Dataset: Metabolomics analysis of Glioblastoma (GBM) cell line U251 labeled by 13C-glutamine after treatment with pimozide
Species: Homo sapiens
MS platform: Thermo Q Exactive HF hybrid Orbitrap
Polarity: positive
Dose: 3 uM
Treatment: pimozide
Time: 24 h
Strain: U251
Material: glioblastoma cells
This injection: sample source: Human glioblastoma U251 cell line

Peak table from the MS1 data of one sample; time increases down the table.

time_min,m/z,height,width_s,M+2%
6.17,203.102,2.9e5,3,-
6.18,285.102,1.3e6,4,-
6.18,61.011,3.5e5,3,-
6.18,381.224,2.3e5,9,-
6.18,365.227,2.7e5,8,-
6.18,342.151,2.7e5,3,-
6.18,290.159,2.4e5,8,-
6.18,421.254,2.0e5,7,-
6.18,242.079,1.9e5,5,-
6.19,540.303,6.3e5,3,-
6.19,132.077,3.8e5,10,-
6.19,146.165,2.8e5,9,-
6.19,138.055,7.1e5,9,-
6.19,206.103,2.3e5,4,-
6.19,215.139,4.7e5,9,-
6.19,349.116,2.6e5,8,-
6.21,162.058,3.9e5,9,-
6.21,716.734,2.5e5,3,-
6.21,139.075,2.1e5,12,-
6.21,336.201,3.6e5,17,-
6.21,324.201,2.2e5,7,-
6.21,354.133,2.1e5,6,-
6.21,354.211,2.1e5,8,-
6.21,145.097,5.1e5,3,-
6.21,410.237,2.1e5,16,-
6.22,101.059,2.6e5,9,-
6.22,415.164,2.2e5,3,-
6.23,337.168,2.2e5,3,-
6.24,122.081,5.6e5,27,-
6.24,282.278,4.5e5,13,-
6.24,152.093,4.1e5,5,-
6.24,278.159,3.8e5,16,-
6.24,352.195,3.7e5,11,-
6.24,99.044,3.4e5,6,-
6.24,192.069,2.8e5,6,-
6.24,414.233,2.5e5,6,-
6.24,174.058,2.2e5,6,-
6.24,311.126,2.1e5,3,-
6.24,166.053,1.2e6,4,4
6.24,164.037,9.6e5,10,-
6.24,176.055,5.8e5,5,-
6.24,330.059,5.2e5,5,-
6.24,177.102,3.9e5,2,-
6.24,292.175,2.3e5,10,-
6.24,113.059,1.9e5,10,-
6.24,135.066,3.5e5,6,-
6.24,146.027,6.3e5,11,-
6.25,117.102,2.7e5,7,-
6.26,182.081,3.7e5,3,-
6.26,153.076,2.7e5,4,-
6.26,148.060,2.6e5,4,-
6.26,376.341,2.0e5,5,-
6.26,237.087,8.6e5,4,-
6.26,367.171,8.3e5,2,-
6.26,205.081,4.4e5,4,-
6.26,130.050,3.6e5,5,-
6.26,95.085,2.5e5,10,-
6.26,280.188,2.3e5,2,-
6.27,176.037,4.0e5,10,-
6.27,172.144,1.2e6,2,-
6.27,279.685,6.4e5,3,-
6.27,175.086,5.6e5,2,-
6.27,623.189,4.1e5,10,-
6.27,280.263,3.1e5,14,-
6.27,100.021,2.7e5,5,-
6.27,205.052,2.2e5,1,-
6.27,292.156,1.9e5,2,-
6.27,247.099,1.1e6,2,-
6.27,613.156,7.0e5,10,-
6.27,79.919,3.8e5,1,-
6.27,332.560,3.5e5,5,-
6.27,146.582,3.2e5,2,-
6.27,179.037,3.1e5,2,-
6.27,80.166,1.8e5,1,-
6.28,356.164,1.1e6,3,67
6.28,618.173,1.0e6,10,-
6.28,249.096,3.4e5,2,-
6.28,340.195,3.3e5,15,-
6.28,80.172,2.6e5,1,-
6.28,148.096,2.9e5,8,-
6.28,80.173,2.6e5,2,-
6.28,79.917,2.2e5,2,-
6.29,80.175,3.4e5,2,-
6.29,359.314,2.0e5,4,-
6.29,126.967,2.2e5,2,-
6.29,248.103,1.9e5,2,-
6.30,69.045,3.7e5,9,-
6.30,619.175,2.5e5,5,-
6.30,307.584,4.9e5,4,-
6.30,165.113,2.1e5,2,-
6.30,312.099,8.9e5,5,-
6.30,310.590,3.6e5,4,-
6.31,134.117,8.1e5,2,-
6.31,189.123,2.2e5,3,-
6.32,614.158,2.2e5,4,-
6.32,640.154,1.8e5,8,-
6.32,150.077,8.2e5,2,-
6.34,146.092,5.1e5,3,-
6.34,198.097,3.2e5,3,-
6.34,194.048,1.5e6,11,-
6.34,134.060,1.1e6,2,-
6.34,180.086,4.7e5,3,-
6.34,102.091,3.9e5,6,-
6.34,124.075,3.8e5,3,-
6.34,74.096,2.5e5,6,-
6.34,163.109,5.6e5,2,-
6.35,165.065,4.2e5,2,-
6.35,203.052,3.8e5,3,-
6.35,233.063,2.5e5,2,-
6.35,284.127,2.4e5,2,-
6.35,298.149,2.4e5,1,-
6.35,156.042,2.3e5,3,-
6.35,510.289,2.3e5,2,-
6.35,249.037,2.0e5,1,-
6.35,328.159,1.9e5,1,-
6.35,476.393,2.3e5,3,-
6.36,119.084,4.1e5,2,-
6.36,377.227,1.9e5,7,-
6.36,131.081,1.1e6,5,-
6.36,205.118,2.7e5,3,-
6.36,186.112,2.4e5,3,-
6.36,436.252,2.4e5,2,-
6.36,80.948,2.1e5,3,-
6.36,362.216,1.8e5,3,-
6.36,140.068,5.0e5,3,-
6.37,235.165,5.1e5,2,-
6.37,440.248,4.8e5,3,-
6.37,366.210,4.5e5,3,-
6.37,378.211,4.4e5,4,-
6.37,380.227,3.2e5,4,-
6.37,162.050,3.0e5,3,-
6.37,454.263,2.5e5,4,-
6.37,348.200,2.1e5,3,-
6.37,262.050,2.1e5,3,-
6.37,526.285,1.9e5,2,-
6.37,393.223,1.8e5,3,-
6.37,184.073,1.3e6,6,-
6.37,452.248,3.2e5,4,-
6.37,294.154,3.2e5,5,-
6.37,271.074,2.9e5,4,-
6.37,424.253,2.9e5,3,-
6.37,514.285,2.8e5,2,-
6.37,251.125,2.2e5,3,-
6.37,398.237,2.2e5,3,-
6.37,339.175,1.9e5,2,-
6.37,381.223,1.8e5,3,-
6.37,219.026,1.9e5,2,-
6.38,392.226,2.6e5,4,-
6.38,203.139,7.2e5,3,-
6.38,334.185,2.0e5,4,-
6.38,186.076,3.5e5,3,-
6.39,158.093,3.5e5,2,-
6.39,204.086,1.1e6,4,-
6.40,337.160,6.4e5,3,-
6.40,156.101,3.1e5,5,-
6.40,158.100,2.4e5,2,-
6.40,76.075,2.0e5,1,-
6.41,364.195,3.0e5,3,-
6.41,342.176,2.4e5,2,-
6.41,260.053,5.9e5,3,-
6.41,438.232,5.5e5,4,-
6.41,150.077,3.3e5,1,-
6.41,434.237,3.1e5,3,-
6.41,90.091,2.9e5,2,-
6.41,427.253,2.2e5,3,-
6.41,422.237,4.5e5,4,-
6.41,160.096,2.4e5,3,-
6.41,478.263,1.9e5,4,-
6.42,512.269,2.4e5,4,-
6.42,116.426,2.2e5,2,-
6.42,117.068,1.5e6,3,-
6.42,123.091,8.5e5,3,-
6.42,244.079,3.8e5,3,-
6.42,496.274,3.0e5,3,-
6.43,179.140,4.9e5,3,-
6.43,199.064,4.2e5,2,-
6.43,376.195,4.0e5,4,-
6.43,203.223,4.0e5,6,-
6.43,450.232,3.2e5,3,-
6.43,174.123,1.1e6,3,-
6.43,143.069,6.4e5,2,-
6.43,61.028,1.1e6,9,-
6.43,72.072,4.3e5,2,-
6.43,160.034,4.0e5,2,-
6.43,120.102,1.3e6,6,-
6.43,241.167,9.3e5,3,-
6.43,71.068,8.7e5,3,-
6.43,159.043,4.4e5,3,-
6.43,234.143,3.1e5,1,-
6.43,562.407,2.4e5,2,-
6.43,165.051,2.3e5,1,-
6.44,154.026,1.2e6,3,-
6.44,122.084,7.5e5,3,-
6.44,256.081,3.3e5,3,-
6.44,164.128,2.7e5,1,-
6.44,146.165,3.6e5,3,-
6.44,365.226,2.1e5,2,-
6.44,324.058,2.6e5,4,-
6.44,421.253,2.0e5,2,-
6.45,161.037,6.3e5,3,-
6.45,183.101,1.8e5,1,-
6.45,86.096,1.8e5,7,-
6.45,80.948,1.9e5,2,-
6.46,292.157,1.2e6,2,40
6.46,97.065,3.9e5,3,-
6.46,222.112,1.9e5,3,-
6.46,340.195,1.8e5,3,-
6.46,151.097,1.8e5,2,-
6.46,146.582,5.0e5,2,-
6.46,147.581,2.1e5,1,-
6.46,152.070,1.9e5,3,-
6.47,286.150,2.2e5,2,-
6.47,192.122,2.8e5,2,-
6.47,278.159,2.0e5,2,-
6.48,229.129,2.6e5,2,-
6.48,282.279,2.4e5,3,-
6.48,74.071,2.7e5,2,-
6.48,307.082,2.0e5,4,-
6.48,130.050,4.4e5,6,-
6.48,115.063,2.1e5,2,-
6.49,261.144,1.1e6,6,-
6.49,220.081,9.3e5,4,-
6.49,499.056,2.4e5,6,-
6.49,122.080,1.9e5,3,-
6.49,130.086,1.8e5,2,-
6.49,69.045,1.1e6,2,-
6.49,172.119,6.9e5,2,-
6.49,174.033,3.9e5,2,-
6.49,144.102,3.4e5,8,-
6.49,501.053,1.8e5,5,-
6.50,123.055,1.2e6,3,-
6.50,719.055,6.4e5,7,-
6.50,660.061,1.8e5,6,-
6.50,707.072,3.6e5,6,-
6.50,497.059,2.0e5,6,-
6.50,721.052,1.9e5,6,-
6.50,285.046,1.9e5,5,-
6.50,141.066,7.4e5,2,-
6.50,258.108,3.4e5,3,-
6.51,446.053,4.2e5,6,-
6.51,342.043,2.3e5,5,-
6.52,340.046,5.6e5,6,-
6.52,74.060,3.9e5,3,-
6.52,60.057,5.6e5,6,-
6.53,338.049,7.1e5,6,-
6.53,336.052,3.6e5,6,-
6.53,444.056,3.4e5,6,-
6.53,179.040,2.2e5,5,-
6.53,177.043,2.2e5,6,-
6.53,448.050,2.6e5,6,-
6.55,161.092,3.4e5,2,-
6.55,298.114,2.3e5,1,-
6.55,246.090,7.6e5,2,8
6.55,190.070,5.1e5,6,-
6.55,228.099,5.0e5,2,-
6.55,739.985,3.8e5,1,-
6.55,262.128,3.7e5,4,-
6.55,358.979,3.0e5,2,-
6.55,360.976,2.8e5,1,-
6.55,216.097,9.1e5,1,-
6.55,142.050,5.4e5,1,-
6.55,124.039,2.1e5,1,-
6.55,145.097,2.1e5,1,-
6.56,155.072,6.7e5,1,-
6.56,584.452,1.8e5,1,-
6.56,170.063,1.4e6,1,5
6.56,116.081,3.5e5,1,-
6.56,379.908,2.4e5,3,-
6.56,381.905,2.3e5,1,-
6.56,594.916,2.3e5,1,-
6.56,593.918,2.0e5,1,-
6.56,583.452,1.9e5,1,-
6.56,606.379,3.0e5,2,-
6.56,595.914,2.1e5,3,-
6.56,140.081,4.3e5,2,-
6.56,163.097,2.5e5,2,-
6.56,769.858,2.1e5,2,-
6.57,627.308,3.7e5,2,-
6.57,625.310,3.2e5,2,-
6.57,605.381,3.1e5,2,-
6.57,762.909,1.8e5,1,-
6.57,133.059,6.1e5,2,-
6.57,635.775,3.9e5,2,-
6.57,272.786,2.3e5,2,-
6.57,93.963,2.0e5,1,-
6.57,402.835,2.0e5,2,-
6.57,607.378,1.9e5,2,-
6.57,800.775,9.7e5,2,-
6.57,636.773,4.2e5,2,-
6.57,192.821,3.1e5,2,-
6.57,646.240,3.1e5,1,-
6.57,657.703,2.3e5,1,-
6.57,804.768,1.9e5,2,-
6.57,878.500,1.8e5,1,-
6.57,493.803,1.8e5,1,-
6.57,794.783,1.4e6,2,-
6.57,408.625,1.1e6,2,-
6.57,486.552,1.1e6,2,-
6.57,779.845,1.1e6,2,-
6.57,484.555,1.1e6,2,-
6.57,815.713,1.0e6,2,-
6.57,414.617,9.5e5,2,-
6.57,124.922,8.8e5,2,-
6.57,771.856,8.5e5,2,-
6.57,488.549,7.9e5,2,-
6.57,792.786,7.0e5,2,-
6.57,842.632,6.9e5,2,-
6.57,836.639,6.8e5,2,-
6.57,859.566,6.2e5,1,-
6.57,861.564,5.2e5,2,-
6.57,802.772,4.8e5,2,-
6.57,560.483,4.7e5,2,-
6.57,813.715,4.5e5,2,-
6.57,823.701,4.2e5,2,-
6.57,863.562,4.1e5,2,-
6.57,558.486,4.0e5,2,-
6.57,857.569,3.9e5,2,-
6.57,562.481,3.8e5,1,-
6.57,615.844,3.7e5,2,-
6.57,834.646,3.7e5,2,-
6.57,628.306,3.6e5,2,-
6.57,416.614,3.4e5,2,-
6.57,490.547,3.3e5,2,-
6.57,637.772,3.3e5,2,-
6.57,648.236,3.0e5,1,-
6.57,844.628,2.8e5,2,-
6.57,880.496,2.8e5,1,-
6.57,604.382,2.6e5,2,-
6.57,647.238,2.6e5,2,-
6.57,624.312,2.6e5,2,-
6.57,270.789,2.5e5,2,-
6.57,639.770,2.5e5,1,-
6.57,512.735,2.4e5,1,-
6.57,649.236,2.3e5,1,-
6.57,645.241,2.1e5,1,-
6.57,564.478,2.0e5,1,-
6.57,636.412,2.0e5,1,-
6.58,817.710,1.5e6,2,86
6.58,840.634,9.4e5,2,-
6.58,91.966,5.1e5,2,-
6.58,482.557,4.6e5,2,-
6.58,342.682,3.5e5,2,-
6.58,138.938,3.4e5,2,-
6.58,118.889,2.8e5,2,-
6.58,617.841,2.7e5,2,-
6.58,638.770,2.4e5,2,-
6.58,503.269,2.3e5,1,-
6.58,882.493,2.1e5,1,-
6.58,502.270,2.1e5,1,-
6.58,196.857,2.0e5,2,-
6.58,220.900,1.9e5,2,-
6.58,513.734,1.8e5,1,-
6.58,492.804,1.8e5,1,-
6.58,266.752,1.1e6,2,-
6.58,838.637,9.9e5,2,-
6.58,821.704,9.1e5,2,-
6.58,257.992,4.7e5,2,-
6.58,626.308,4.2e5,2,-
6.58,220.036,3.4e5,2,-
6.58,616.842,3.1e5,2,-
6.58,634.776,2.4e5,1,-
6.58,855.570,2.1e5,1,-
6.58,545.807,2.0e5,1,-
6.58,331.925,5.2e5,2,-
6.58,333.922,2.8e5,2,-
6.58,797.776,2.2e5,2,-
6.58,504.268,2.0e5,2,-
6.58,95.049,2.0e5,3,-
6.58,339.043,2.0e5,1,-
6.58,139.098,3.0e5,1,-
6.58,613.846,2.6e5,2,-
6.59,147.044,4.3e5,4,-
6.59,392.651,3.5e5,1,-
6.59,614.845,3.1e5,2,-
6.59,166.058,2.7e5,3,-
6.59,781.842,5.2e5,2,-
6.59,470.578,5.0e5,1,-
6.59,472.575,2.6e5,2,-
6.59,544.511,2.2e5,1,-
6.59,542.514,1.9e5,1,-
6.59,320.716,1.3e6,1,-
6.59,758.915,1.0e6,3,-
6.59,318.718,9.3e5,1,-
6.59,750.926,8.7e5,3,-
6.59,394.648,6.7e5,1,-
6.59,396.646,5.7e5,1,-
6.59,106.086,4.6e5,1,-
6.59,760.912,4.5e5,3,-
6.59,468.580,4.4e5,1,-
6.59,801.736,3.0e5,1,-
6.59,324.710,2.7e5,1,-
6.59,398.643,2.6e5,1,-
6.59,603.384,2.1e5,1,-
6.59,466.584,1.9e5,1,-
6.59,246.783,1.0e6,1,-
6.59,123.044,9.2e5,4,-
6.59,322.713,8.9e5,1,-
6.59,244.786,8.5e5,1,-
6.59,248.781,4.9e5,1,-
6.59,119.049,4.9e5,4,-
